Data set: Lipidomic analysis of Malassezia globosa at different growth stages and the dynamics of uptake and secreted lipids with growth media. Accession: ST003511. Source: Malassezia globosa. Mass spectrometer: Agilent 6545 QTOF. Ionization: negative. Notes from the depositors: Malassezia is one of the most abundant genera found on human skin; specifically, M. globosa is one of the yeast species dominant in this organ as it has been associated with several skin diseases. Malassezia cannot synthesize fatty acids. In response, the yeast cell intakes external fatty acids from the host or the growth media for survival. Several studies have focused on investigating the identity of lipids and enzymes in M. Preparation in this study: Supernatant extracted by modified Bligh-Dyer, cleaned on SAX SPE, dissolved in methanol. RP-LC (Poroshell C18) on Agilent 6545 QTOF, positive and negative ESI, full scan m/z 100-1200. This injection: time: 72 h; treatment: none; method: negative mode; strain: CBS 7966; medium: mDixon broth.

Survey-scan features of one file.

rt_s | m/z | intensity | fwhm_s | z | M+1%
440 | 219.028 | 1.7e3 | 2 | - | -
440 | 104.997 | 1.7e3 | 2 | - | -
440 | 639.505 | 1.6e3 | 4 | - | -
440 | 422.231 | 1.5e3 | 3 | - | -
440 | 132.923 | 1.2e3 | 14 | - | -
440 | 666.536 | 1.2e3 | 2 | - | -
440 | 664.467 | 1.2e3 | 3 | - | -
440 | 360.243 | 1.1e3 | 2 | - | -
440 | 595.482 | 1.0e3 | 2 | - | -
440 | 403.251 | 1.0e3 | 2 | - | -
440 | 421.279 | 9.8e2 | 4 | - | -
440 | 357.228 | 9.3e2 | 3 | - | -
440 | 474.277 | 9.2e2 | 2 | - | -
440 | 391.211 | 8.8e2 | 4 | - | -
440 | 148.008 | 8.7e2 | 4 | - | -
440 | 472.259 | 8.7e2 | 2 | - | -
440 | 834.707 | 8.6e2 | 2 | - | -
440 | 443.350 | 8.3e2 | 4 | - | -
440 | 665.462 | 1.9e3 | 3 | 1 | 59
440 | 239.096 | 1.9e3 | 4 | - | -
440 | 489.279 | 1.8e3 | 6 | - | -
440 | 836.720 | 1.7e3 | 3 | - | -
440 | 146.012 | 1.6e3 | 3 | - | -
440 | 372.245 | 1.6e3 | 3 | - | -
440 | 653.487 | 1.6e3 | 2 | 1 | 55
440 | 465.306 | 1.6e3 | 3 | 1 | 32
440 | 692.478 | 1.5e3 | 3 | - | -
440 | 397.228 | 1.5e3 | 3 | - | -
440 | 792.716 | 1.4e3 | 2 | - | -
440 | 469.285 | 1.3e3 | 3 | - | -
440 | 501.267 | 1.3e3 | 3 | - | -
440 | 455.267 | 1.3e3 | 2 | - | -
440 | 435.295 | 1.3e3 | 3 | 1 | 39
440 | 271.069 | 1.2e3 | 3 | - | -
440 | 441.255 | 1.2e3 | 4 | - | -
440 | 368.249 | 1.2e3 | 3 | - | -
440 | 863.719 | 1.2e3 | 3 | 1 | 67
440 | 638.527 | 1.1e3 | 2 | - | -
440 | 442.303 | 1.1e3 | 3 | - | -
440 | 371.245 | 1.0e3 | 3 | - | -
440 | 426.262 | 1.0e3 | 3 | - | -
440 | 862.719 | 9.3e2 | 2 | - | -
440 | 409.222 | 9.2e2 | 2 | - | -
440 | 482.241 | 9.0e2 | 2 | - | -
440 | 471.315 | 8.8e2 | 2 | - | -
440 | 465.339 | 8.6e2 | 3 | - | -
440 | 189.023 | 8.3e2 | 3 | - | -
440 | 447.295 | 8.3e2 | 2 | - | -
440 | 103.002 | 1.8e3 | 3 | - | -
440 | 667.500 | 1.7e3 | 4 | - | -
440 | 835.706 | 1.7e3 | 2 | - | -
440 | 427.253 | 1.5e3 | 3 | - | -
440 | 1226.943 | 1.4e3 | 2 | 1 | 113
440 | 384.248 | 1.4e3 | 3 | - | -
440 | 433.259 | 1.3e3 | 3 | - | -
440 | 456.304 | 1.2e3 | 4 | - | -
440 | 175.021 | 1.2e3 | 3 | - | -
440 | 652.484 | 1.2e3 | 3 | - | -
440 | 347.242 | 1.2e3 | 2 | - | -
440 | 461.312 | 1.1e3 | 5 | - | -
440 | 1197.934 | 1.0e3 | 2 | - | -
440 | 473.256 | 1.0e3 | 2 | - | -
440 | 399.241 | 1.0e3 | 2 | - | -
440 | 326.241 | 1.0e3 | 2 | - | -
440 | 487.256 | 1.0e3 | 3 | - | -
440 | 405.269 | 9.9e2 | 4 | - | -
440 | 353.217 | 9.3e2 | 4 | - | -
440 | 301.219 | 9.1e2 | 7 | - | -
440 | 404.252 | 8.9e2 | 2 | - | -
441 | 429.285 | 1.6e3 | 3 | - | -
441 | 412.259 | 1.1e3 | 3 | - | -
441 | 471.297 | 1.1e3 | 3 | - | -
441 | 681.531 | 1.1e3 | 4 | 1 | 56
441 | 483.239 | 1.1e3 | 3 | - | -
441 | 149.004 | 1.1e3 | 2 | - | -
441 | 453.291 | 9.8e2 | 3 | - | -
441 | 499.309 | 9.6e2 | 3 | 1 | 51
441 | 481.334 | 1.7e3 | 5 | - | -
441 | 463.328 | 1.5e3 | 3 | - | -
441 | 104.021 | 1.4e3 | 4 | - | -
441 | 452.330 | 1.2e3 | 4 | - | -
441 | 452.296 | 1.1e3 | 6 | - | -
441 | 410.328 | 1.0e3 | 6 | - | -
441 | 123.012 | 8.5e2 | 4 | - | -
441 | 565.380 | 9.7e2 | 6 | 1 | 51
442 | 281.250 | 1.8e3 | 7 | - | -
442 | 335.011 | 9.5e2 | 4 | - | -
442 | 416.325 | 1.1e3 | 6 | - | -
442 | 725.644 | 8.7e2 | 4 | - | -
442 | 299.027 | 1.2e3 | 6 | - | -
443 | 165.041 | 1.9e3 | 2 | - | -
443 | 314.079 | 1.3e3 | 2 | - | -
443 | 119.025 | 8.9e2 | 3 | - | -
444 | 246.027 | 1.3e3 | 6 | - | -
445 | 147.008 | 1.7e3 | 8 | - | -
445 | 156.014 | 1.0e3 | 7 | - | -
445 | 174.024 | 1.3e3 | 7 | - | -
445 | 206.015 | 9.4e2 | 5 | - | -
445 | 249.021 | 1.6e3 | 7 | - | -
446 | 169.834 | 9.2e2 | 2 | - | -
